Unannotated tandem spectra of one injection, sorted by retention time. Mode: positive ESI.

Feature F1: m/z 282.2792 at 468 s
159.068 999
160.072 184
170.056 91
172.077 250
173.083 111
183.069 312
184.077 489
185.082 104
186.090 112
196.076 230
197.083 166
198.092 171
210.091 767
211.099 349
212.105 177
224.106 108
252.261 112
282.279 490

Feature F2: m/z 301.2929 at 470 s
159.067 56
173.082 42
184.077 73
252.267 86
260.167 75
264.265 40
282.279 999
283.283 168
284.288 62
299.221 48

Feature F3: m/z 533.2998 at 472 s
159.071 47
260.164 340
261.166 84
270.188 102
272.200 999
273.205 353
274.179 268
275.183 105
533.299 53

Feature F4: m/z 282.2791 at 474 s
159.068 999
160.071 216
168.083 196
172.076 722
173.081 279
183.069 230
184.075 403
185.082 422
186.091 255
197.081 114
198.091 408
199.101 508
210.090 247
211.097 124
282.277 150

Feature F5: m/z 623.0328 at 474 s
269.936 216
289.945 217
291.939 187
292.922 136
322.220 156
331.955 216
351.961 174
391.973 136
393.970 276
413.975 154
415.971 303
455.988 317
457.978 177
475.999 355
477.990 570
540.006 972
558.014 329
623.032 999

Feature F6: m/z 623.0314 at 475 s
267.949 128
289.944 142
298.215 325
322.216 147
329.964 130
331.951 159
351.962 151
393.972 373
413.979 228
415.974 135
455.986 177
457.982 174
475.994 197
477.990 444
540.007 721
541.000 143
558.013 245
623.032 999

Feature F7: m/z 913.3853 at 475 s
320.198 190
321.202 34
557.157 48
558.168 36
614.180 67
615.178 37
615.390 48
616.175 999
617.179 422
617.411 104
618.187 148
618.404 42
911.386 56
913.383 285

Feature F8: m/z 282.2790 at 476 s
159.068 999
168.081 155
172.077 516
183.069 120
184.074 928
185.084 403
186.095 196
198.091 401
199.099 204
210.091 182
211.093 156
212.106 131
282.281 264

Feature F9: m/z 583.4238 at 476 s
284.201 300
285.204 74
286.217 445
287.220 154
296.201 47
298.217 999
299.220 239
300.224 39

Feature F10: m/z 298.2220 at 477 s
130.066 23
158.061 60
159.070 523
160.074 191
172.078 512
173.083 280
174.086 25
184.076 111
185.083 66
186.092 125
198.092 74
199.099 38
200.107 47
212.106 22
214.123 17
228.139 17
296.201 160
298.220 999

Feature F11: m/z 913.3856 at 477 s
318.182 104
320.199 999
321.201 177
338.206 50
557.164 66
612.418 46
615.186 57
615.391 87
616.177 972
616.390 49
617.180 390
617.407 492
618.177 85
618.405 189
619.414 56
913.384 220

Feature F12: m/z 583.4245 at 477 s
284.201 408
285.203 98
286.217 527
287.221 147
296.202 36
298.217 999
299.220 296
300.223 57

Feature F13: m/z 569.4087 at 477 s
270.185 256
271.189 53
272.201 406
273.203 88
296.202 82
298.216 999
299.219 226
300.224 41

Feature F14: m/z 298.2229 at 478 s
130.066 25
146.060 17
158.060 62
159.070 529
160.074 197
172.078 520
173.083 310
174.087 22
184.077 106
185.084 62
186.092 123
198.092 77
199.099 44
200.107 47
212.107 22
214.123 22
296.202 86
298.221 999

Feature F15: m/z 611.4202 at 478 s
159.067 33
172.074 30
296.201 75
298.218 999
299.221 300
314.212 862
315.215 242

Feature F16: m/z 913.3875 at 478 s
298.217 389
299.219 196
314.212 224
315.216 105
316.218 83
318.183 113
320.199 999
321.202 289
557.163 56
612.425 53
614.177 67
616.175 666
617.179 365
617.409 416
618.180 54
618.410 196
619.418 53
913.390 224

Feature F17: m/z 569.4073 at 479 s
172.074 34
270.184 216
271.191 82
272.201 442
273.205 86
296.202 34
298.217 999
299.220 242
300.224 33
314.213 55

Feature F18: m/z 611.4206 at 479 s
296.200 55
298.217 999
299.220 244
314.212 792
315.215 177

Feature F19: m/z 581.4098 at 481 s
284.201 593
285.204 157
286.217 467
287.219 72
296.199 83
298.217 999
299.220 149

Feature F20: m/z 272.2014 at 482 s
159.068 222
160.072 35
172.076 86
173.083 41
175.063 311
176.064 43
184.075 122
185.082 75
186.054 74
187.094 33
188.071 66
189.075 32
270.184 291
272.201 999

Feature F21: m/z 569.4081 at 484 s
159.072 41
270.185 155
271.188 46
272.201 291
273.209 52
284.200 303
285.202 112
286.217 755
287.216 98
296.201 128
297.210 53
298.216 999
299.220 175
314.209 70

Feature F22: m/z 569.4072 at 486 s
270.183 173
272.201 348
273.203 113
284.201 316
285.201 147
286.216 369
287.217 75
296.201 163
297.204 51
298.217 999
299.220 264
310.176 50
314.210 153

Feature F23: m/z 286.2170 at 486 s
146.059 20
147.067 17
159.069 155
160.074 23
168.079 14
172.076 80
173.083 34
174.053 10
174.087 11
175.063 125
176.067 10
184.076 101
185.083 60
186.091 28
188.070 28
198.091 18
284.201 272
286.217 999

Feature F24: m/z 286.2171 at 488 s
146.060 22
147.068 34
159.068 207
160.074 25
168.080 15
172.076 105
173.082 46
174.087 11
175.063 209
176.067 12
184.076 77
185.082 60
186.089 38
188.070 51
189.078 13
200.110 11
284.201 229
286.217 999

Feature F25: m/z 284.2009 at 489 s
146.061 37
159.068 496
160.074 42
168.083 26
172.075 251
173.081 85
175.062 83
184.076 250
185.082 307
186.054 36
186.090 94
187.095 25
188.071 29
198.091 67
284.200 999

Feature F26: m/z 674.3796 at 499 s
169.049 110
181.159 159
211.132 243
315.103 738
333.118 180
357.188 175
360.284 123
381.263 628
382.265 237
503.245 201
527.316 274
528.316 119
558.396 213
674.378 999

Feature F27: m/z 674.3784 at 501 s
169.046 218
187.064 179
211.131 358
294.125 114
295.132 139
315.105 769
316.107 110
333.117 242
357.188 165
360.282 186
361.285 154
381.260 779
382.267 318
503.246 260
504.246 182
527.318 177
528.325 110
674.380 999

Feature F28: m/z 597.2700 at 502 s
288.197 48
298.219 46
312.232 999
313.236 188
324.232 36
597.267 160

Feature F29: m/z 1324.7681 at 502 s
147.064 95
153.125 50
171.138 182
172.139 49
189.147 95
239.094 50
293.121 114
341.268 52
359.280 246
360.281 110
361.284 37
651.399 42
668.419 197
669.423 234
670.429 62
673.375 999
674.378 271
675.379 93

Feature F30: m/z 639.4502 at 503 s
160.079 59
202.085 48
216.104 43
310.213 80
311.220 48
312.232 999
313.235 278
314.240 87
324.233 87
325.235 164
326.238 38
328.226 722
329.231 115

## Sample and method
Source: Pseudomonas aeruginosa
Acquired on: maXis 4G
Sample: material: microbial isolate extract
Title: Subset of metabolome from diseased human lung for protocol example
Keywords: diseased human lung metabolome
